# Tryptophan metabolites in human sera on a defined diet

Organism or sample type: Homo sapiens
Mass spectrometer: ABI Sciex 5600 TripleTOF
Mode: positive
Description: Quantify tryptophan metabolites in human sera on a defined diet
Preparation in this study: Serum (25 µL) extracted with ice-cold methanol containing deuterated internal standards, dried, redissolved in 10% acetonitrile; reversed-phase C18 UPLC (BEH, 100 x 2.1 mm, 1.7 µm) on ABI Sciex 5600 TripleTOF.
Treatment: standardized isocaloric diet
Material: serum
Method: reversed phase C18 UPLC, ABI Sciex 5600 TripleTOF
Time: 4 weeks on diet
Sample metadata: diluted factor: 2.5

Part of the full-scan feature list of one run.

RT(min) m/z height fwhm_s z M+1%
8.66 211.154 2.9e3 7 1 13
8.66 285.135 2.8e3 12 - -
8.66 228.446 2.1e3 14 - -
8.66 97.109 1.9e3 9 - -
8.66 292.243 1.3e3 18 - -
8.66 153.105 9.8e2 9 - -
8.66 107.094 6.6e2 9 - -
8.66 215.081 6.5e2 9 - -
8.74 127.123 9.1e2 11 - -
8.74 225.134 7.1e2 7 - -
8.74 139.124 6.5e2 7 - -
8.78 185.135 8.8e2 7 - -
8.82 229.166 1.0e5 7 1 18
8.82 269.164 8.2e4 7 1 17
8.82 171.118 8.4e3 7 - -
8.82 247.180 7.0e3 7 - -
8.82 125.106 4.1e3 7 - -
8.82 285.136 1.9e3 7 - -
8.82 303.107 1.5e3 16 - -
8.82 301.102 1.4e3 7 - -
8.82 291.149 1.4e3 11 - -
8.82 97.108 1.3e3 7 - -
8.82 341.130 9.9e2 23 - -
8.93 314.266 2.3e3 12 1 17
9.05 222.169 3.8e3 9 1 20
9.05 200.184 3.0e3 9 - -
9.05 183.156 1.4e3 14 - -
9.05 139.123 7.0e2 14 - -
9.20 60.048 9.1e2 126 - -
9.20 119.095 8.5e2 9 - -
9.24 463.338 1.3e3 11 - -
9.24 292.222 6.5e2 9 - -
9.32 212.186 5.3e3 7 - -
9.35 295.184 2.0e3 7 - -
9.35 273.199 8.0e2 11 - -
9.39 223.117 8.4e3 9 1 13
9.58 301.234 1.9e3 16 - -
9.58 341.232 1.5e3 14 - -
9.58 352.285 7.2e2 21 1 36
9.66 261.197 4.7e3 7 - -
9.66 157.101 1.8e3 7 - -
9.66 314.116 1.4e3 23 - -
9.66 225.171 1.1e3 7 - -
9.70 283.182 1.3e4 7 1 21
9.70 243.184 9.6e3 7 1 23
9.70 350.269 8.7e2 11 - -
9.74 287.217 1.4e4 9 1 25
9.74 328.217 3.9e3 11 1 27
9.74 328.284 3.4e3 7 - -
9.74 229.167 2.0e3 9 - -
9.74 358.150 1.6e3 11 - -
9.74 197.100 1.5e3 16 - -
9.74 343.191 8.8e2 11 - -
9.81 191.125 7.0e2 11 - -
9.85 327.214 2.0e4 9 - -
9.85 243.184 1.3e4 7 - -
9.85 283.182 9.4e3 14 1 18
10.01 225.133 5.9e3 9 - -
10.01 185.135 4.0e3 7 - -
10.01 125.107 1.9e3 7 - -
10.01 153.105 6.9e2 11 - -
10.27 350.270 1.4e3 14 - -
10.27 391.330 7.9e2 12 - -
10.27 117.945 7.5e2 28 - -
10.27 229.167 7.4e2 12 - -
10.27 296.188 6.6e2 14 - -
10.31 327.215 2.4e3 9 - -
10.31 295.184 1.6e3 18 - -
10.31 255.187 8.9e2 16 - -
10.39 277.071 1.6e4 7 - -
10.39 279.068 7.2e3 7 - -
10.39 236.187 6.5e3 11 1 16
10.39 237.135 4.3e3 9 - -
10.39 215.149 2.3e3 9 - -
10.39 330.301 1.9e3 16 - -
10.39 317.245 1.3e3 18 - -
10.39 179.161 6.6e2 14 - -
10.43 214.202 5.0e3 11 1 14
10.43 197.173 1.4e3 11 - -
10.43 213.168 7.3e2 11 - -
10.47 226.204 8.9e3 9 - -
10.47 266.201 4.8e3 7 - -
10.47 151.089 6.6e2 7 - -
10.62 355.249 2.1e3 14 1 18
10.66 352.285 1.5e3 11 - -
10.66 350.270 1.0e3 11 - -
10.66 332.256 8.8e2 18 - -
10.66 279.188 8.3e2 7 - -
10.66 295.184 7.0e2 9 - -
10.70 427.244 4.7e3 9 1 21
10.70 274.303 3.7e3 7 - -
10.70 387.247 1.8e3 16 - -
10.70 301.233 1.2e3 9 - -
10.70 413.265 6.6e2 11 - -
10.73 369.233 2.3e3 7 1 31
10.77 383.211 1.9e3 7 - -
10.77 342.304 1.9e3 16 1 22
10.77 229.168 9.6e2 11 1 15
10.81 257.202 2.0e5 9 - -
10.81 297.199 2.0e5 7 1 21
10.81 276.218 2.4e4 9 - -
10.81 171.118 1.3e4 11 - -
10.81 320.279 6.0e3 9 - -
10.81 239.189 5.6e3 9 - -
10.81 328.134 5.2e3 9 - -
10.81 313.174 4.9e3 9 1 18
10.81 125.106 3.0e3 9 - -
10.81 319.185 2.2e3 9 - -
10.81 221.176 1.7e3 9 1 16
10.81 97.108 9.0e2 11 - -
10.85 227.083 1.6e3 9 - -
10.85 248.189 7.0e2 7 - -
10.89 181.104 3.2e3 7 - -
10.89 223.119 2.6e3 7 - -
10.89 341.231 2.0e3 12 - -
10.96 246.178 2.1e3 9 1 15
11.00 215.150 7.8e2 14 - -
11.04 297.200 1.5e4 11 1 21
11.04 257.202 1.5e4 7 1 21
11.04 455.278 1.6e3 12 - -
11.04 397.268 1.0e3 18 - -
11.04 355.213 9.0e2 7 - -
11.12 336.289 3.9e3 9 - -
11.12 296.291 2.0e3 14 - -
11.12 68.016 1.2e3 25 - -
11.16 283.182 6.3e3 16 - -
11.16 243.184 3.0e3 14 - -
11.16 401.263 1.9e3 23 - -
11.16 96.968 1.5e3 28 - -
11.16 158.976 1.4e3 25 1 9
11.16 186.076 1.3e3 9 - -
11.16 229.168 1.1e3 14 - -
11.16 122.107 9.6e2 11 1 13
11.16 117.945 8.2e2 11 - -
11.16 199.152 7.6e2 18 - -
11.27 235.157 9.3e2 9 - -
11.27 242.310 6.9e2 9 - -
11.35 397.228 1.7e3 14 - -
11.46 335.163 9.8e2 25 - -
11.50 311.180 3.3e3 9 - -
11.50 389.295 6.5e2 28 - -
11.54 441.261 3.7e3 16 1 17
11.54 485.293 2.2e3 7 - -
11.54 98.969 1.0e3 12 - -
11.54 217.128 9.6e2 14 - -
11.54 124.098 7.2e2 14 - -
11.58 336.288 5.7e3 21 1 23
11.58 356.320 4.9e3 7 - -
11.58 297.294 7.1e2 28 - -
11.58 278.278 7.0e2 25 - -
11.62 445.295 1.1e3 21 - -
11.62 158.168 1.1e3 12 - -
11.62 429.297 8.3e2 23 - -
11.65 310.272 1.0e3 11 - -
11.69 250.204 5.3e3 14 1 18
11.73 355.249 2.7e4 7 1 9
11.73 315.252 1.3e4 7 - -
11.73 229.167 8.3e3 9 - -
11.73 228.220 5.4e3 14 1 13
11.73 251.152 2.1e3 9 - -
11.73 397.229 1.3e3 9 - -
11.73 257.202 1.1e3 9 - -
11.73 211.190 9.0e2 14 - -
11.73 343.249 8.5e2 28 - -
11.77 383.248 1.5e3 23 - -
11.81 336.288 6.2e3 11 - -
11.81 296.291 3.4e3 7 - -
11.81 469.295 1.0e3 18 - -
11.81 369.231 9.0e2 11 1 15
11.81 411.289 7.3e2 18 - -
11.88 311.217 6.4e4 9 1 18
11.88 271.219 4.7e4 9 1 16
11.88 145.135 2.3e3 11 - -
11.88 185.135 1.5e3 9 - -
11.96 211.154 2.6e3 9 - -
11.96 411.246 2.3e3 18 - -
11.96 354.301 1.3e3 21 - -
11.96 348.252 7.1e2 11 - -
12.00 352.285 2.3e3 28 - -
12.00 296.290 1.6e3 14 - -
12.00 255.186 1.3e3 14 - -
12.00 277.171 1.2e3 9 - -
12.00 262.206 1.2e3 9 - -
12.00 240.220 7.4e2 11 - -
12.04 455.278 7.1e3 11 1 29
12.04 415.281 3.5e3 9 1 27
12.04 278.278 7.7e2 25 - -
12.11 443.315 5.6e3 16 - -
12.11 483.313 4.7e3 16 - -
12.11 271.219 2.1e3 9 - -
12.11 311.217 2.1e3 9 - -
12.15 257.202 1.2e3 9 1 26
12.19 370.337 5.7e3 14 - -
12.19 461.328 1.6e3 11 - -
12.19 330.298 8.9e2 14 - -
12.19 309.164 7.2e2 18 - -
12.19 392.328 6.5e2 11 - -
12.23 245.105 2.4e3 7 - -
12.23 425.302 2.2e3 11 - -
12.23 149.037 1.2e3 12 - -
